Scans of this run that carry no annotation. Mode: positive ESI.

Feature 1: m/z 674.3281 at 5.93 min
{"msms": [[64.9762, 35], [115.0769, 83], [123.0415, 52], [185.0963, 28], [202.1063, 17], [209.0540, 61], [220.1288, 100], [294.1788, 36], [334.8241, 73], [353.1665, 28], [394.1165, 24], [488.1990, 37], [490.2122, 24], [548.2158, 56], [575.3605, 41], [588.2930, 35], [590.3016, 21], [674.3264, 46]]}

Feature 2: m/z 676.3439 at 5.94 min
{"msms": [[133.0834, 27], [177.1145, 21], [459.1074, 3], [609.3594, 4], [636.9232, 25], [676.3433, 100]]}

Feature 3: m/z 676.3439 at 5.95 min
{"msms": [[86.0963, 49], [125.1044, 16], [247.0222, 21], [253.1062, 27], [321.1668, 52], [381.2696, 11], [536.2616, 9], [658.3275, 56], [660.3324, 61], [676.3430, 100]]}

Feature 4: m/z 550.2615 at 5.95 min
{"msms": [[458.3496, 9], [462.2327, 6], [534.7685, 10], [550.2603, 100]]}

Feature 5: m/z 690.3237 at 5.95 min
{"msms": [[148.1060, 4], [161.1168, 32], [205.1427, 39], [233.1718, 29], [243.1476, 15], [393.2847, 7], [549.3793, 19], [647.2519, 3], [660.3402, 28], [674.3710, 9], [690.3206, 100]]}

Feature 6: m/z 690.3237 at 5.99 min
{"msms": [[107.0462, 37], [141.0499, 59], [222.1086, 45], [225.1064, 15], [253.1023, 9], [253.8698, 14], [271.1143, 100], [291.1176, 29], [341.1539, 8], [419.1893, 13], [658.3445, 25], [676.3344, 44], [690.3290, 6]]}

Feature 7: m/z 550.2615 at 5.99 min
{"msms": [[173.0779, 32], [400.1291, 13], [456.9358, 19], [487.2322, 47], [534.2775, 6], [550.2650, 100]]}

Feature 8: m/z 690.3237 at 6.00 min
{"msms": [[59.0482, 15], [117.0909, 8], [213.1490, 3], [594.5738, 9], [637.3516, 10], [638.7310, 3], [675.4782, 4], [690.3226, 100]]}

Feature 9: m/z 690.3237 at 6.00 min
{"msms": [[90.9762, 12], [135.0391, 50], [141.0517, 8], [168.9358, 19], [175.1312, 14], [271.1136, 83], [426.2325, 21], [427.1240, 6], [531.2134, 11], [624.3234, 36], [657.3383, 16], [658.2883, 7], [672.3069, 26], [676.3428, 42], [690.3232, 100]]}

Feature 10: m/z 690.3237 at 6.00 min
{"msms": [[59.0496, 53], [94.0374, 57], [123.0414, 8], [161.1696, 4], [225.1064, 26], [237.1115, 12], [271.1136, 100], [271.1628, 17], [286.1719, 55], [298.1411, 5], [526.2513, 16], [656.3188, 12], [676.3416, 41], [677.4246, 16]]}

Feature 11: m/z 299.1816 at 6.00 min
{"msms": [[106.0708, 39], [114.9163, 100], [182.8219, 33], [197.9986, 11], [198.1319, 63], [204.9391, 49]]}

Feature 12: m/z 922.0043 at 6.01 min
{"msms": [[221.1356, 17], [466.2390, 36], [899.8878, 10], [922.0051, 100]]}

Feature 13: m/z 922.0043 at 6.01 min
{"msms": [[110.1024, 31], [149.9731, 33], [268.0258, 18], [321.9292, 26], [341.9332, 17], [494.1897, 46], [543.9530, 38], [563.2906, 26], [601.2796, 21], [676.3392, 16], [676.9813, 14], [677.9745, 43], [679.9669, 32], [769.9828, 15], [789.9850, 31], [790.9800, 48], [904.4673, 46], [922.0119, 100]]}

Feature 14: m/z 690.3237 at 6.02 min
{"msms": [[89.0589, 12], [117.0909, 10], [161.1130, 15], [219.1566, 19], [233.1750, 10], [249.1711, 9], [416.1782, 5], [451.3225, 5], [479.2189, 3], [489.1830, 5], [523.3274, 4], [558.3926, 5], [639.3559, 6], [648.8193, 6], [672.3077, 15], [675.3273, 11], [675.5918, 8], [690.3166, 100]]}

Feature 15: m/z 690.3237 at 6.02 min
{"msms": [[59.0506, 37], [86.0942, 75], [144.0817, 52], [173.0546, 28], [176.0795, 10], [271.1156, 100], [291.1158, 43], [303.1144, 42], [323.1456, 51], [327.1591, 66], [338.1906, 13], [374.2014, 71], [552.3323, 9], [591.2695, 53], [592.2715, 30], [674.3342, 15], [676.3440, 25], [690.3217, 58]]}

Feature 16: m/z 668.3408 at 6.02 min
{"msms": [[185.0968, 31], [243.0557, 17], [269.1371, 53], [299.8829, 17], [435.1916, 40], [435.2200, 6], [465.0535, 4], [506.2838, 6], [515.2703, 13], [577.9643, 20], [579.1561, 18], [594.0142, 34], [633.3175, 12], [650.3282, 5], [651.3341, 35], [668.3374, 100]]}

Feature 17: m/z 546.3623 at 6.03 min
{"msms": [[201.1112, 24], [255.2337, 5], [272.1606, 6], [335.2907, 5], [343.8314, 8], [462.7789, 35], [493.2458, 38], [528.1702, 10], [531.2855, 7], [546.3635, 100]]}

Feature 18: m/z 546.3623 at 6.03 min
{"msms": [[74.0587, 100], [80.0473, 24], [84.0796, 71], [85.0480, 9], [91.0531, 34], [113.0216, 10], [117.9605, 15], [262.8553, 23], [267.0479, 65], [285.8698, 23], [403.1665, 93], [478.2378, 24], [516.3215, 29]]}

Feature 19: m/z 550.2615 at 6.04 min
{"msms": [[72.0800, 5], [251.1529, 6], [393.3069, 7], [478.1311, 4], [529.3109, 17], [550.2610, 100]]}

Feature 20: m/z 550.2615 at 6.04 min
{"msms": [[58.9599, 34], [248.1223, 20], [267.1366, 30], [293.1320, 23], [311.1354, 50], [337.3219, 23], [368.3380, 18], [379.2434, 25], [390.7930, 14], [402.2040, 19], [463.2470, 51], [478.2417, 100], [489.2206, 16], [506.2325, 28], [522.2689, 73], [523.2617, 51], [531.2784, 54], [550.2611, 70]]}

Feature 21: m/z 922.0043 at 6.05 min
{"msms": [[560.3311, 3], [579.3268, 5], [854.4122, 9], [886.5622, 11], [919.3496, 4], [922.0076, 100]]}

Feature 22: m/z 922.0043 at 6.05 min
{"msms": [[72.0812, 22], [86.0926, 7], [123.0413, 10], [339.9338, 29], [351.7048, 13], [652.7271, 6], [789.9841, 15], [904.3569, 13], [913.5110, 5], [922.0092, 100]]}

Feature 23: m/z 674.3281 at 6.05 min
{"msms": [[493.1560, 5], [641.2805, 2], [658.3263, 14], [659.4313, 2], [674.3258, 100]]}

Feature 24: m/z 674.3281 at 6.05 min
{"msms": [[140.9929, 12], [141.0529, 90], [169.1320, 38], [186.1097, 19], [204.1031, 28], [225.1069, 24], [250.0857, 39], [271.1130, 35], [309.1544, 32], [329.1922, 24], [370.1462, 4], [395.2348, 9], [480.2325, 15], [512.6212, 28], [540.2708, 14], [658.3309, 29], [659.3340, 32], [674.3229, 100]]}

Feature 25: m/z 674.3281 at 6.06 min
{"msms": [[158.9621, 12], [208.1336, 19], [289.1157, 7], [323.2006, 23], [333.8674, 9], [529.8223, 9], [628.2860, 12], [658.3253, 19], [659.3403, 8], [674.3241, 100]]}

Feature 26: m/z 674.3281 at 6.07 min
{"msms": [[58.0647, 8], [135.0412, 72], [141.0520, 100], [142.0529, 9], [172.0451, 28], [235.1436, 5], [253.1084, 14], [482.2282, 4], [538.2602, 4], [550.2368, 5], [551.2385, 6], [627.3996, 6], [656.3100, 8], [657.3167, 8], [658.3328, 28], [659.3381, 13], [659.3674, 9], [674.3261, 31]]}

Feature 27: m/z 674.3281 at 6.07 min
{"msms": [[99.9855, 39], [141.0526, 100], [211.0880, 18], [271.1092, 26], [285.1243, 33], [288.1368, 22], [308.1209, 60], [321.1286, 11], [322.1321, 15], [373.1559, 25], [405.1828, 26], [415.1558, 27], [465.2479, 16], [497.7040, 32], [566.2544, 13], [646.2982, 22], [658.3305, 61], [659.3330, 30]]}

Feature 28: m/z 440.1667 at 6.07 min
{"msms": [[125.0190, 10], [202.0433, 11], [217.0681, 10], [220.0570, 6], [226.1039, 6], [229.0711, 5], [231.0582, 12], [257.0951, 5], [278.0858, 4], [278.1090, 4], [321.1089, 10], [339.1373, 8], [355.1399, 8], [370.0439, 4], [375.2093, 6], [395.1523, 4], [396.2955, 11], [440.1662, 100]]}

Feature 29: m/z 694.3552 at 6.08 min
{"msms": [[471.2656, 1], [694.3530, 100]]}

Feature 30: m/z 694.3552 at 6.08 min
{"msms": [[58.0642, 13], [110.0735, 22], [141.0493, 45], [151.1103, 17], [183.1540, 11], [197.1681, 14], [271.1136, 100], [272.1176, 15], [292.8747, 11], [524.2284, 6], [676.3849, 7], [677.3348, 14], [694.3558, 14]]}

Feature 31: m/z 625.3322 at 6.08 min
{"msms": [[215.1364, 12], [254.1356, 7], [259.0171, 3], [371.2258, 3], [533.3331, 1], [610.3005, 7], [625.3315, 100]]}

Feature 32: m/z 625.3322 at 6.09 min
{"msms": [[127.0907, 7], [172.1684, 7], [186.1058, 30], [225.0637, 32], [227.0973, 7], [288.9157, 11], [355.1479, 19], [433.2214, 7], [518.1475, 5], [534.2211, 6], [538.3898, 6], [547.2801, 32], [554.2891, 7], [583.7592, 21], [625.3285, 100]]}

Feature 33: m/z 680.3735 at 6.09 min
{"msms": [[220.0591, 5], [639.1832, 6], [647.1723, 2], [651.0190, 11], [659.9471, 5], [663.2722, 6], [666.3638, 16], [680.3716, 100]]}

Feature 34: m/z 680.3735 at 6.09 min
{"msms": [[84.0428, 52], [120.0816, 5], [151.0723, 20], [183.0970, 67], [213.1079, 75], [244.1215, 42], [273.1299, 100], [302.1773, 4], [418.3018, 20], [680.3760, 15]]}

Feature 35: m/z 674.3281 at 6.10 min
{"msms": [[135.0409, 42], [141.0515, 100], [142.0540, 5], [144.0521, 13], [162.0280, 8], [172.0503, 13], [225.1089, 18], [232.1269, 9], [266.8730, 5], [278.1206, 6], [322.1373, 11], [406.1930, 11], [431.2624, 5], [459.1682, 6], [500.2409, 6]]}

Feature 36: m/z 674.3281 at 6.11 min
{"msms": [[133.0844, 7], [135.0410, 46], [141.0509, 100], [142.0555, 9], [185.0984, 4], [253.1028, 15], [377.1697, 6], [446.2288, 4], [540.2677, 12], [658.3325, 10], [659.3398, 12], [674.3356, 6]]}

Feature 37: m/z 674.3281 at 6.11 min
{"msms": [[107.0479, 13], [135.0391, 55], [141.0520, 100], [172.0500, 10], [173.0572, 8], [187.0727, 14], [225.1080, 6], [235.1053, 14], [281.1308, 6], [306.0868, 9], [309.1266, 7], [321.1286, 8], [322.1364, 13], [442.2307, 6], [459.8374, 6], [474.2263, 10], [643.3093, 8], [658.3369, 15]]}

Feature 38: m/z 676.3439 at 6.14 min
{"msms": [[117.0905, 1], [135.0428, 2], [141.0527, 3], [225.1041, 3], [253.1015, 1], [589.3041, 1], [676.3439, 100]]}

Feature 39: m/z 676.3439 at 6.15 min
{"msms": [[107.0462, 9], [135.0416, 82], [141.0504, 100], [143.0569, 10], [172.0501, 22], [178.0408, 11], [190.0569, 9], [193.0890, 8], [213.1089, 24], [273.1258, 18], [284.1670, 9], [306.1484, 16], [308.1220, 11], [309.1222, 11], [374.1604, 13], [439.2864, 8], [658.3259, 20], [676.3450, 60]]}

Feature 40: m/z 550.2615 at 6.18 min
{"msms": [[86.0958, 4], [123.0375, 4], [177.1098, 27], [228.0964, 10], [233.1542, 6], [284.1575, 4], [290.1462, 27], [391.0435, 8], [483.0404, 7], [491.2745, 9], [522.2745, 10], [550.2604, 100]]}

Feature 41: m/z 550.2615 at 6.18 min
{"msms": [[69.0349, 39], [229.1287, 18], [290.1439, 39], [292.1260, 13], [303.1451, 48], [391.1722, 11], [392.2207, 15], [437.2159, 11], [462.2400, 10], [478.2441, 20], [493.2024, 19], [506.2368, 13], [507.2383, 14], [522.2684, 18], [523.2184, 7], [523.2663, 23], [524.2745, 20], [550.2606, 100]]}

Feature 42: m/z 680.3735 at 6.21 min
{"msms": [[610.3035, 7], [677.3693, 5], [680.3768, 100]]}

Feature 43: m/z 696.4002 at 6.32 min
{"msms": [[148.0076, 5], [201.1207, 2], [207.0767, 2], [272.8793, 8], [282.1967, 2], [343.1811, 8], [450.6510, 2], [469.3198, 5], [564.7483, 2], [575.3306, 9], [594.3358, 1], [609.3329, 25], [610.3351, 2], [634.3965, 9], [678.3843, 11], [679.3918, 5], [688.3165, 8], [696.3981, 100]]}

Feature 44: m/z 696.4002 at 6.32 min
{"msms": [[164.0001, 28], [191.9962, 100], [192.0539, 12], [192.9989, 34], [193.9953, 12], [207.0804, 76], [251.0699, 18], [252.0714, 15], [343.1818, 19], [451.3095, 21], [467.3073, 41], [468.3179, 13], [575.3195, 36], [591.3208, 70], [593.3302, 33], [609.3297, 28], [611.3358, 17], [696.3950, 17]]}

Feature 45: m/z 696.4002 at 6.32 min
{"msms": [[148.0048, 76], [163.9998, 100], [184.0404, 21], [191.9958, 91], [192.0561, 81], [207.0795, 91], [229.7759, 10], [251.0678, 68], [325.1794, 26], [343.1862, 93], [344.1885, 60], [371.2277, 22], [403.2090, 35], [527.3198, 18], [571.1998, 29], [591.3264, 60], [592.3235, 38], [612.4070, 12]]}

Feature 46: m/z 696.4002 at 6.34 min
{"msms": [[434.8655, 17], [447.8909, 11], [575.3271, 4], [591.3406, 5], [609.3321, 16], [610.3181, 14], [625.4076, 4], [658.3412, 6], [663.4244, 5], [680.1226, 9], [696.3995, 100]]}

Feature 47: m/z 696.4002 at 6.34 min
{"msms": [[57.0340, 19], [148.0051, 39], [164.0723, 19], [191.9967, 59], [207.0757, 17], [251.0689, 100], [343.1835, 32], [345.1931, 20], [383.1993, 19], [512.3539, 12], [565.7598, 14], [575.3214, 33], [576.3323, 14], [591.3180, 29], [593.3355, 24], [595.3362, 14], [609.3300, 54], [656.8472, 11]]}

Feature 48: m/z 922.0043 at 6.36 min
{"msms": [[350.2078, 6], [854.4113, 4], [906.9245, 3], [918.7908, 12], [922.0012, 100]]}

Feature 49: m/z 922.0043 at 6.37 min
{"msms": [[72.0804, 63], [74.0105, 86], [273.1881, 61], [339.9376, 23], [343.9283, 13], [387.1468, 31], [433.9390, 24], [453.9545, 24], [454.9264, 32], [503.9427, 12], [546.2638, 18], [565.9713, 18], [612.2014, 28], [678.9720, 25], [789.9883, 35], [837.5236, 24], [868.9984, 18], [922.0064, 100]]}

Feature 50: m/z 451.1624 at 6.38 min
{"msms": [[207.1032, 20], [221.1514, 33], [231.0767, 16], [236.9249, 13], [239.0490, 6], [283.1097, 20], [331.1274, 89], [377.0882, 18], [378.1009, 9], [388.1947, 6], [395.1017, 36], [433.1507, 26], [436.7942, 14], [451.1589, 100]]}

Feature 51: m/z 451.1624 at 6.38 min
{"msms": [[55.0557, 100], [57.0683, 39], [71.0509, 75], [80.9734, 48], [82.9903, 25], [83.0505, 46], [95.0463, 68], [147.1169, 42], [172.0864, 24], [175.0161, 62], [309.8977, 5]]}

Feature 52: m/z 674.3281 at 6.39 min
{"msms": [[243.1661, 16], [310.2167, 5], [397.2364, 20], [590.2780, 23], [606.0892, 6], [643.3501, 9], [667.7999, 25], [674.3316, 100]]}

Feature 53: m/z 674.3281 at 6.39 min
{"msms": [[64.9764, 11], [135.0443, 14], [136.0740, 27], [141.0522, 6], [188.9173, 38], [243.1552, 9], [256.1562, 24], [395.2167, 16], [503.3316, 59], [531.2143, 27], [559.0248, 12], [656.3203, 61], [657.3261, 10], [666.4440, 3], [674.3247, 100]]}

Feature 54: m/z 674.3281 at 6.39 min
{"msms": [[58.0641, 36], [70.0632, 79], [144.0941, 75], [148.0796, 49], [186.1022, 29], [188.0442, 29], [265.1213, 45], [271.1182, 22], [284.1631, 44], [315.1154, 100], [366.1089, 13], [589.3480, 25], [621.2838, 20]]}

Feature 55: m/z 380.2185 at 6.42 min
{"msms": [[137.0565, 60], [328.3022, 62], [345.1472, 23], [362.2042, 100], [362.9115, 8], [363.2146, 18], [380.2186, 96]]}

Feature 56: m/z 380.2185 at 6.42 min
{"msms": [[111.0078, 46], [127.8857, 100], [148.0076, 16], [230.1062, 10]]}

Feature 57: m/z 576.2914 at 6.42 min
{"msms": [[72.0795, 20], [118.0841, 21], [239.1486, 15], [352.2202, 8], [448.8374, 12], [529.7079, 5], [557.6781, 22], [576.2911, 100]]}

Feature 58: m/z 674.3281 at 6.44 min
{"msms": [[249.1426, 6], [385.4411, 23], [607.8255, 8], [630.7589, 8], [635.3180, 9], [656.3273, 5], [660.3032, 2], [674.3268, 100]]}

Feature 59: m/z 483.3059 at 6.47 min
{"msms": [[80.0234, 5], [100.0742, 17], [119.0834, 22], [135.0789, 4], [142.9373, 27], [314.2530, 14], [483.3080, 100]]}

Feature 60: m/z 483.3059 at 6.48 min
{"msms": [[79.0560, 53], [95.0829, 100], [173.1045, 73], [402.4689, 5]]}

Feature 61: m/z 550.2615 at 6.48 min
{"msms": [[89.0583, 57], [119.0876, 21], [173.0801, 14], [180.1027, 22], [186.1040, 17], [194.0314, 26], [232.1341, 26], [484.3010, 9], [532.4476, 4], [550.2589, 100]]}

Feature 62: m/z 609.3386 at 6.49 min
{"msms": [[188.9171, 7], [531.2947, 4], [532.2792, 1], [565.7734, 3], [592.6650, 8], [609.3368, 100]]}

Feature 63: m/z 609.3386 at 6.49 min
{"msms": [[84.0791, 55], [110.0694, 62], [112.0877, 88], [145.1011, 100], [181.0859, 96], [548.2962, 25]]}

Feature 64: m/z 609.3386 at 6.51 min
{"msms": [[296.8968, 1], [433.2648, 2], [443.1725, 3], [459.2271, 6], [479.4055, 1], [480.8480, 4], [531.2932, 18], [609.3410, 100]]}

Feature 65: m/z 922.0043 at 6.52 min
{"msms": [[563.2979, 7], [789.9846, 14], [857.9091, 15], [859.4885, 32], [904.4619, 24], [922.0005, 100]]}

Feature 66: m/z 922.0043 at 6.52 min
{"msms": [[868.4860, 14], [922.0079, 100]]}

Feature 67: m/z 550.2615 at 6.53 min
{"msms": [[277.1768, 12], [345.8268, 19], [358.1108, 2], [387.2274, 12], [424.3133, 13], [486.2272, 3], [512.1179, 16], [522.2656, 20], [550.2622, 100]]}

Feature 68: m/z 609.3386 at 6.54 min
{"msms": [[464.2746, 4], [531.3173, 4], [532.2952, 1], [609.3375, 100]]}

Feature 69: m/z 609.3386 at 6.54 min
{"msms": [[111.0779, 5], [168.0580, 18], [329.1679, 13], [365.1945, 6], [382.2337, 4], [407.2132, 4], [408.2128, 5], [445.2142, 11], [485.2651, 6], [489.2435, 4], [490.2659, 8], [513.2819, 15], [531.2902, 31], [532.2976, 7], [532.9689, 4], [568.2985, 9], [569.2999, 4], [609.3370, 100]]}

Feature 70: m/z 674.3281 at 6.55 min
{"msms": [[59.0496, 5], [135.0398, 61], [141.0513, 100], [142.0543, 10], [253.1045, 7], [255.0957, 4], [323.1460, 5], [375.1729, 5], [392.1848, 4], [541.2697, 6], [542.2847, 8], [576.2858, 8], [658.3347, 12], [659.3340, 5], [674.3254, 7]]}

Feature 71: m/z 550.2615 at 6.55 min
{"msms": [[117.0682, 6], [197.1341, 18], [338.2024, 17], [448.1704, 17], [477.2431, 7], [534.7834, 8], [550.2621, 100]]}

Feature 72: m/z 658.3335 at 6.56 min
{"msms": [[135.0440, 14], [394.2293, 5], [593.2795, 6], [622.3781, 8], [641.4301, 9], [658.3396, 100]]}

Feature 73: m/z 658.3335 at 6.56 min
{"msms": [[57.0315, 25], [59.0489, 100], [70.0637, 37], [101.0569, 32], [117.0904, 37], [123.0407, 53], [168.9309, 33], [175.0715, 35], [199.0944, 21], [219.1358, 21], [268.1692, 18], [324.1650, 14], [325.7060, 16], [516.2317, 19], [532.2471, 13], [576.2882, 20], [597.2012, 26], [658.3419, 21]]}

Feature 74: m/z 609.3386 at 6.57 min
{"msms": [[112.0726, 9], [137.0588, 7], [205.1129, 10], [208.1024, 14], [322.1874, 11], [323.1490, 9], [407.2186, 12], [417.2238, 16], [472.2324, 6], [472.9263, 15], [531.2888, 45], [532.2980, 15], [565.3110, 7], [567.2906, 9], [568.2866, 10], [591.3249, 15], [607.3138, 9], [609.3378, 100]]}

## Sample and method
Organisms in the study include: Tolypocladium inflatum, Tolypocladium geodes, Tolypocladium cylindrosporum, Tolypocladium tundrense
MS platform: 6545 Q-TOF LC/MS
Preparation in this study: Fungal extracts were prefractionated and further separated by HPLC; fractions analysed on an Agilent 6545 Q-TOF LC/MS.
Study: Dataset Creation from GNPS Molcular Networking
